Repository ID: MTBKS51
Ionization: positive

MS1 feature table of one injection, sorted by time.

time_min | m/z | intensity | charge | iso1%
15.87 | 103.957 | 4.1e1 | - | -
15.87 | 195.121 | 3.5e1 | - | -
15.88 | 509.464 | 1.2e2 | - | -
15.88 | 553.534 | 1.1e2 | - | -
15.88 | 366.308 | 8.7e1 | 1 | 39
15.88 | 422.356 | 7.5e1 | - | -
15.88 | 623.611 | 6.3e1 | - | -
15.88 | 527.516 | 5.8e1 | - | -
15.88 | 542.551 | 4.9e1 | - | -
15.88 | 556.555 | 4.7e1 | - | -
15.88 | 406.328 | 3.7e1 | - | -
15.89 | 523.486 | 1.2e2 | - | -
15.89 | 656.542 | 1.0e2 | - | -
15.89 | 638.626 | 8.5e1 | - | -
15.89 | 626.527 | 8.4e1 | - | -
15.89 | 746.540 | 7.9e1 | - | -
15.89 | 450.389 | 7.8e1 | - | -
15.89 | 484.468 | 7.5e1 | - | -
15.89 | 668.574 | 6.4e1 | - | -
15.89 | 429.304 | 5.7e1 | - | -
15.89 | 408.353 | 4.9e1 | - | -
15.89 | 474.386 | 4.4e1 | - | -
15.89 | 413.266 | 3.3e1 | - | -
15.90 | 575.514 | 9.9e1 | - | -
15.90 | 553.390 | 7.9e1 | - | -
15.90 | 626.547 | 7.6e1 | - | -
15.90 | 668.588 | 5.6e1 | - | -
15.90 | 682.594 | 5.4e1 | - | -
15.90 | 575.390 | 3.8e1 | - | -
15.90 | 375.267 | 3.6e1 | - | -
15.91 | 646.598 | 1.1e2 | - | -
15.91 | 511.478 | 1.0e2 | - | -
15.91 | 468.361 | 8.8e1 | - | -
15.91 | 499.389 | 7.4e1 | - | -
15.91 | 436.368 | 7.2e1 | - | -
15.91 | 421.344 | 6.9e1 | - | -
15.91 | 690.658 | 5.3e1 | - | -
15.91 | 336.289 | 4.5e1 | - | -
15.91 | 444.332 | 4.4e1 | - | -
15.91 | 788.573 | 4.1e1 | - | -
15.91 | 661.471 | 3.4e1 | - | -
15.91 | 616.554 | 1.3e2 | 1 | 56
15.91 | 650.623 | 9.9e1 | - | -
15.91 | 243.883 | 9.6e1 | - | -
15.91 | 619.570 | 7.9e1 | - | -
15.91 | 541.423 | 7.1e1 | - | -
15.91 | 380.315 | 6.7e1 | - | -
15.91 | 663.614 | 6.6e1 | - | -
15.91 | 286.901 | 4.0e1 | - | -
15.91 | 485.479 | 3.7e1 | - | -
15.92 | 658.488 | 1.3e2 | - | -
15.92 | 648.619 | 1.0e2 | - | -
15.92 | 635.604 | 6.9e1 | - | -
15.92 | 674.636 | 6.6e1 | - | -
15.92 | 500.502 | 4.2e1 | - | -
15.93 | 556.443 | 1.3e2 | - | -
15.93 | 630.568 | 1.2e2 | 1 | 59
15.93 | 603.536 | 9.8e1 | - | -
15.93 | 545.456 | 8.8e1 | - | -
15.93 | 502.409 | 7.0e1 | - | -
15.93 | 663.447 | 5.6e1 | - | -
15.93 | 937.538 | 4.9e1 | - | -
15.94 | 518.448 | 1.3e2 | - | -
15.94 | 525.498 | 1.2e2 | - | -
15.94 | 410.336 | 1.2e2 | - | -
15.94 | 498.490 | 1.1e2 | - | -
15.94 | 610.597 | 1.0e2 | - | -
15.94 | 621.582 | 9.5e1 | - | -
15.94 | 670.575 | 8.0e1 | - | -
15.94 | 585.483 | 7.5e1 | - | -
15.94 | 516.436 | 7.2e1 | - | -
15.94 | 422.352 | 5.9e1 | - | -
15.94 | 313.235 | 5.8e1 | - | -
15.94 | 661.607 | 5.6e1 | - | -
15.94 | 678.657 | 5.5e1 | - | -
15.94 | 460.351 | 5.0e1 | - | -
15.94 | 365.278 | 4.9e1 | - | -
15.94 | 393.314 | 4.5e1 | - | -
15.94 | 282.278 | 4.2e1 | - | -
15.94 | 738.633 | 3.9e1 | - | -
15.94 | 431.321 | 3.3e1 | - | -
15.95 | 445.315 | 1.2e2 | - | -
15.95 | 702.514 | 1.2e2 | - | -
15.95 | 662.631 | 8.7e1 | - | -
15.95 | 658.603 | 8.6e1 | - | -
15.95 | 638.636 | 7.7e1 | - | -
15.95 | 433.332 | 5.5e1 | - | -
15.95 | 649.611 | 5.3e1 | - | -
15.95 | 688.641 | 5.2e1 | - | -
15.95 | 638.541 | 4.6e1 | - | -
15.95 | 286.904 | 4.2e1 | - | -
15.95 | 686.174 | 3.4e1 | - | -
15.96 | 558.476 | 1.2e2 | - | -
15.96 | 630.567 | 1.1e2 | - | -
15.96 | 468.380 | 1.1e2 | - | -
15.96 | 465.383 | 1.0e2 | - | -
15.96 | 423.342 | 1.0e2 | - | -
15.96 | 595.569 | 9.6e1 | - | -
15.96 | 607.580 | 8.7e1 | - | -
15.96 | 489.401 | 7.1e1 | - | -
15.96 | 515.399 | 7.0e1 | - | -
15.96 | 501.391 | 6.6e1 | - | -
15.96 | 273.168 | 5.9e1 | - | -
15.96 | 354.283 | 5.4e1 | - | -
15.96 | 352.304 | 4.9e1 | - | -
15.96 | 353.285 | 4.9e1 | - | -
15.96 | 434.358 | 4.5e1 | - | -
15.96 | 245.880 | 4.4e1 | - | -
15.96 | 341.274 | 4.3e1 | - | -
15.96 | 536.152 | 3.5e1 | - | -
15.97 | 452.389 | 9.5e1 | - | -
15.97 | 487.365 | 9.3e1 | - | -
15.97 | 610.505 | 6.3e1 | - | -
15.97 | 394.333 | 5.4e1 | - | -
15.97 | 409.341 | 5.3e1 | - | -
15.97 | 570.573 | 4.7e1 | - | -
15.97 | 217.106 | 4.6e1 | - | -
15.97 | 628.549 | 1.0e2 | - | -
15.97 | 633.580 | 7.9e1 | - | -
15.97 | 540.426 | 6.4e1 | - | -
15.97 | 703.528 | 5.9e1 | - | -
15.97 | 460.364 | 5.5e1 | - | -
15.97 | 694.600 | 4.6e1 | - | -
15.97 | 780.504 | 4.4e1 | - | -
15.97 | 791.571 | 4.1e1 | - | -
15.97 | 713.611 | 3.9e1 | - | -
15.98 | 437.363 | 8.8e1 | - | -
15.98 | 503.415 | 6.9e1 | - | -
15.98 | 669.562 | 4.4e1 | - | -
15.98 | 442.420 | 4.3e1 | - | -
15.98 | 539.406 | 4.2e1 | - | -
15.99 | 480.436 | 1.3e2 | - | -
15.99 | 521.459 | 1.2e2 | - | -
15.99 | 575.507 | 1.1e2 | - | -
15.99 | 470.454 | 8.6e1 | - | -
15.99 | 451.377 | 7.1e1 | - | -
15.99 | 436.364 | 7.0e1 | - | -
15.99 | 690.647 | 6.9e1 | - | -
15.99 | 555.433 | 6.8e1 | - | -
15.99 | 663.629 | 5.9e1 | - | -
15.99 | 513.500 | 5.1e1 | - | -
15.99 | 583.586 | 4.9e1 | - | -
15.99 | 790.572 | 4.5e1 | - | -
15.99 | 678.219 | 3.9e1 | - | -
16.00 | 656.546 | 1.2e2 | - | -
16.00 | 498.383 | 1.2e2 | - | -
16.00 | 484.475 | 8.5e1 | - | -
16.00 | 555.550 | 6.7e1 | - | -
16.00 | 712.618 | 6.1e1 | - | -
16.00 | 660.464 | 5.6e1 | - | -
16.00 | 689.632 | 3.5e1 | - | -
16.01 | 632.582 | 1.3e2 | - | -
16.01 | 544.455 | 9.9e1 | - | -
16.01 | 527.412 | 9.0e1 | - | -
16.01 | 443.325 | 8.0e1 | - | -
16.01 | 421.339 | 7.4e1 | - | -
16.01 | 533.367 | 7.3e1 | - | -
16.01 | 585.481 | 7.3e1 | - | -
16.01 | 377.293 | 6.7e1 | - | -
16.01 | 672.619 | 6.7e1 | - | -
16.01 | 703.519 | 5.7e1 | - | -
16.01 | 597.472 | 5.7e1 | - | -
16.01 | 415.294 | 5.5e1 | - | -
16.01 | 182.188 | 3.2e1 | - | -
16.02 | 523.482 | 1.3e2 | - | -
16.02 | 468.433 | 9.2e1 | - | -
16.02 | 676.641 | 7.9e1 | - | -
16.02 | 273.162 | 7.3e1 | - | -
16.02 | 312.308 | 6.6e1 | - | -
16.02 | 624.262 | 6.4e1 | - | -
16.02 | 704.677 | 4.9e1 | - | -
16.02 | 293.281 | 4.4e1 | - | -
16.02 | 392.290 | 4.1e1 | - | -
16.02 | 542.421 | 1.3e2 | - | -
16.02 | 476.403 | 7.1e1 | - | -
16.02 | 637.615 | 6.9e1 | - | -
16.02 | 652.652 | 6.1e1 | 1 | 53
16.02 | 671.561 | 5.4e1 | - | -
16.02 | 659.616 | 4.5e1 | - | -
16.02 | 689.502 | 3.6e1 | - | -
16.03 | 494.452 | 1.3e2 | - | -
16.03 | 601.520 | 9.2e1 | - | -
16.03 | 436.370 | 7.3e1 | - | -
16.03 | 488.404 | 6.4e1 | - | -
16.03 | 499.486 | 5.4e1 | - | -
16.03 | 514.514 | 5.4e1 | - | -
16.03 | 434.352 | 4.6e1 | - | -
16.04 | 596.591 | 1.1e2 | 1 | 43
16.04 | 379.293 | 9.0e1 | - | -
16.04 | 644.595 | 8.6e1 | - | -
16.04 | 475.378 | 7.7e1 | - | -
16.04 | 597.482 | 7.3e1 | - | -
16.04 | 448.373 | 5.7e1 | - | -
16.04 | 714.668 | 4.1e1 | - | -
16.05 | 547.477 | 9.9e1 | - | -
16.05 | 490.411 | 8.5e1 | - | -
16.05 | 570.587 | 4.4e1 | - | -
16.06 | 584.481 | 1.1e2 | - | -
16.06 | 464.399 | 7.6e1 | - | -
16.06 | 186.981 | 7.3e1 | - | -
16.06 | 422.351 | 6.0e1 | - | -
16.06 | 354.276 | 4.7e1 | - | -
16.06 | 556.567 | 4.6e1 | - | -
16.06 | 639.631 | 4.5e1 | - | -
16.06 | 322.287 | 4.5e1 | - | -
16.06 | 215.124 | 3.8e1 | - | -
16.07 | 624.618 | 9.1e1 | - | -
16.07 | 425.359 | 8.9e1 | - | -
16.07 | 517.428 | 8.0e1 | - | -
16.07 | 599.501 | 7.6e1 | - | -
16.07 | 555.557 | 6.7e1 | - | -
16.07 | 291.250 | 6.1e1 | - | -
16.07 | 685.489 | 5.0e1 | - | -
16.07 | 365.276 | 4.8e1 | - | -
16.07 | 511.377 | 4.8e1 | - | -
16.07 | 791.552 | 3.4e1 | - | -
16.08 | 581.559 | 1.1e2 | - | -
16.08 | 452.396 | 9.8e1 | - | -
16.08 | 477.394 | 8.8e1 | - | -
16.08 | 426.375 | 8.7e1 | - | -
16.08 | 658.604 | 7.3e1 | - | -
16.08 | 457.339 | 5.3e1 | - | -
16.08 | 394.333 | 5.2e1 | - | -
16.08 | 611.619 | 4.3e1 | - | -
16.08 | 341.276 | 3.5e1 | - | -
16.08 | 593.558 | 1.2e2 | - | -
16.08 | 586.513 | 1.1e2 | - | -
16.08 | 498.484 | 1.0e2 | - | -
16.08 | 463.382 | 8.1e1 | - | -
16.08 | 367.301 | 5.9e1 | - | -
16.08 | 672.508 | 5.8e1 | - | -
16.08 | 514.413 | 5.5e1 | - | -
16.08 | 474.385 | 5.2e1 | - | -
16.08 | 720.695 | 4.0e1 | - | -
16.09 | 485.368 | 1.1e2 | - | -
16.09 | 612.506 | 1.1e2 | - | -
16.09 | 533.455 | 1.0e2 | - | -
16.09 | 495.441 | 9.4e1 | - | -
16.09 | 664.648 | 8.8e1 | - | -
16.09 | 515.410 | 6.6e1 | - | -
16.09 | 610.161 | 3.7e1 | - | -
16.09 | 471.456 | 3.3e1 | - | -
16.10 | 615.494 | 1.3e2 | - | -
16.10 | 628.535 | 1.2e2 | - | -
16.10 | 702.517 | 1.2e2 | - | -
16.10 | 243.881 | 6.5e1 | - | -
16.10 | 655.529 | 6.0e1 | - | -
16.10 | 690.659 | 6.0e1 | - | -
16.10 | 223.989 | 6.0e1 | - | -
16.10 | 408.353 | 5.7e1 | - | -
16.10 | 673.511 | 5.3e1 | - | -
16.11 | 601.491 | 1.2e2 | - | -
16.11 | 571.453 | 1.2e2 | - | -
16.11 | 493.429 | 1.1e2 | - | -
16.11 | 507.449 | 1.0e2 | - | -
16.11 | 519.451 | 9.4e1 | - | -
16.11 | 411.351 | 7.4e1 | - | -
16.11 | 439.373 | 7.1e1 | - | -
16.11 | 703.531 | 7.1e1 | - | -
16.11 | 597.590 | 6.1e1 | - | -
16.11 | 583.579 | 5.4e1 | - | -
16.11 | 542.538 | 5.3e1 | - | -
16.11 | 704.661 | 4.5e1 | - | -
16.11 | 486.486 | 3.9e1 | - | -
16.11 | 102.092 | 3.7e1 | - | -
16.12 | 498.390 | 1.3e2 | - | -
16.12 | 591.535 | 1.2e2 | - | -
16.12 | 523.483 | 1.2e2 | - | -
16.12 | 648.610 | 1.2e2 | 1 | 51
16.12 | 589.526 | 9.9e1 | - | -
16.12 | 466.418 | 9.5e1 | - | -
16.12 | 688.645 | 7.2e1 | - | -
16.12 | 462.383 | 7.1e1 | - | -
16.12 | 554.439 | 6.1e1 | - | -
16.12 | 644.466 | 6.0e1 | - | -
16.12 | 394.339 | 5.7e1 | - | -
16.12 | 714.545 | 4.9e1 | - | -
16.12 | 284.294 | 4.9e1 | - | -
16.12 | 659.604 | 4.4e1 | - | -
16.12 | 368.306 | 3.8e1 | - | -
16.12 | 389.280 | 3.6e1 | - | -
16.13 | 494.446 | 1.3e2 | - | -
16.13 | 441.354 | 1.3e2 | - | -
16.13 | 605.559 | 1.2e2 | - | -
16.13 | 634.599 | 1.2e2 | - | -
16.13 | 391.284 | 8.8e1 | - | -
16.13 | 613.506 | 8.4e1 | - | -
16.13 | 435.355 | 7.8e1 | - | -
16.13 | 415.295 | 6.8e1 | - | -
16.13 | 353.283 | 5.5e1 | - | -
16.13 | 149.023 | 5.3e1 | - | -
16.13 | 217.101 | 5.2e1 | - | -
16.13 | 505.431 | 9.3e1 | - | -
16.13 | 498.488 | 9.2e1 | 1 | 48
16.13 | 642.561 | 8.9e1 | - | -
16.13 | 475.389 | 7.4e1 | - | -
16.13 | 397.326 | 6.6e1 | - | -
16.13 | 471.353 | 5.5e1 | - | -
16.13 | 223.986 | 5.2e1 | - | -
16.13 | 744.541 | 3.9e1 | - | -
16.14 | 506.455 | 1.3e2 | - | -
16.14 | 556.435 | 1.2e2 | - | -
16.14 | 521.465 | 1.1e2 | - | -
16.14 | 467.406 | 9.4e1 | - | -
16.14 | 489.390 | 9.0e1 | - | -
16.14 | 451.378 | 7.8e1 | - | -
16.14 | 659.501 | 7.5e1 | - | -
16.14 | 555.547 | 7.5e1 | - | -
16.14 | 461.373 | 6.9e1 | - | -
16.14 | 486.383 | 5.1e1 | - | -
16.14 | 352.299 | 4.9e1 | - | -
16.14 | 630.456 | 4.7e1 | - | -
16.14 | 680.674 | 4.7e1 | - | -
16.14 | 419.320 | 4.5e1 | - | -
16.15 | 507.453 | 1.0e2 | - | -
16.15 | 423.348 | 9.8e1 | - | -
16.15 | 473.355 | 8.3e1 | - | -
16.15 | 488.391 | 6.6e1 | - | -
16.15 | 920.687 | 4.1e1 | - | -
16.15 | 282.280 | 3.6e1 | - | -
16.16 | 563.513 | 1.1e2 | - | -
16.16 | 461.364 | 7.7e1 | - | -
16.16 | 597.489 | 7.7e1 | - | -
16.16 | 146.983 | 6.6e1 | - | -
16.16 | 371.272 | 6.3e1 | - | -
16.16 | 460.363 | 6.2e1 | - | -
16.16 | 688.496 | 5.6e1 | - | -
16.16 | 409.339 | 4.9e1 | - | -
16.16 | 434.356 | 4.2e1 | - | -
16.16 | 358.255 | 3.4e1 | - | -
16.17 | 487.364 | 1.1e2 | - | -
16.17 | 273.166 | 7.9e1 | - | -
16.17 | 672.611 | 6.8e1 | - | -
16.17 | 182.965 | 6.6e1 | - | -
16.17 | 637.616 | 6.5e1 | - | -
16.17 | 365.281 | 5.6e1 | - | -
16.17 | 678.225 | 4.5e1 | - | -
16.17 | 691.662 | 3.5e1 | - | -
16.18 | 523.476 | 1.3e2 | - | -
16.18 | 319.295 | 9.5e1 | - | -
16.18 | 479.411 | 9.0e1 | - | -
16.18 | 530.447 | 8.9e1 | - | -
16.18 | 495.451 | 8.7e1 | - | -
16.18 | 502.414 | 7.6e1 | - | -
16.18 | 533.353 | 6.7e1 | - | -
16.18 | 446.325 | 5.4e1 | - | -
16.18 | 728.561 | 5.2e1 | - | -
16.18 | 511.379 | 5.0e1 | - | -
16.18 | 402.286 | 4.6e1 | - | -
16.18 | 424.355 | 1.2e2 | - | -
16.18 | 337.326 | 1.1e2 | - | -
16.18 | 452.387 | 9.9e1 | - | -
16.18 | 610.603 | 8.9e1 | - | -
16.18 | 453.392 | 8.2e1 | - | -
16.18 | 433.341 | 6.9e1 | - | -
16.18 | 527.529 | 5.2e1 | - | -
16.18 | 471.344 | 5.1e1 | - | -
16.18 | 363.280 | 5.0e1 | - | -
16.18 | 617.447 | 5.0e1 | - | -
16.18 | 666.666 | 4.9e1 | - | -
16.18 | 625.630 | 3.8e1 | - | -
16.18 | 635.396 | 3.3e1 | - | -
16.19 | 567.545 | 1.3e2 | - | -
16.19 | 660.611 | 9.5e1 | - | -
16.19 | 519.445 | 9.3e1 | - | -
16.19 | 497.466 | 8.8e1 | - | -
16.19 | 493.428 | 8.4e1 | - | -
16.19 | 464.402 | 7.3e1 | - | -
16.19 | 664.647 | 7.1e1 | - | -
16.19 | 484.479 | 5.2e1 | - | -
16.19 | 619.406 | 5.2e1 | - | -
16.20 | 656.543 | 1.2e2 | - | -
16.20 | 455.372 | 9.9e1 | - | -
16.20 | 589.526 | 9.6e1 | - | -
16.20 | 674.619 | 9.5e1 | - | -
16.20 | 443.325 | 9.5e1 | - | -
16.20 | 686.514 | 9.5e1 | - | -
16.20 | 650.627 | 9.5e1 | - | -
16.20 | 545.463 | 9.3e1 | - | -
16.20 | 459.339 | 9.2e1 | - | -
16.20 | 481.433 | 8.2e1 | - | -
16.20 | 699.576 | 7.3e1 | - | -
16.20 | 658.612 | 6.5e1 | - | -
16.20 | 610.170 | 4.5e1 | - | -
16.21 | 579.544 | 1.3e2 | - | -
16.21 | 634.597 | 1.2e2 | - | -
16.21 | 500.391 | 6.5e1 | - | -
16.21 | 313.233 | 6.5e1 | - | -
16.21 | 666.561 | 4.4e1 | - | -
16.22 | 506.452 | 1.2e2 | - | -
16.22 | 507.450 | 1.2e2 | - | -
16.22 | 509.463 | 1.1e2 | - | -
16.22 | 485.371 | 1.1e2 | - | -
16.22 | 553.529 | 1.1e2 | - | -
16.22 | 443.319 | 8.8e1 | - | -
16.22 | 545.450 | 8.7e1 | - | -
16.22 | 411.348 | 7.5e1 | - | -
16.22 | 643.539 | 7.2e1 | - | -
16.22 | 103.957 | 5.6e1 | - | -
16.22 | 402.279 | 4.3e1 | - | -
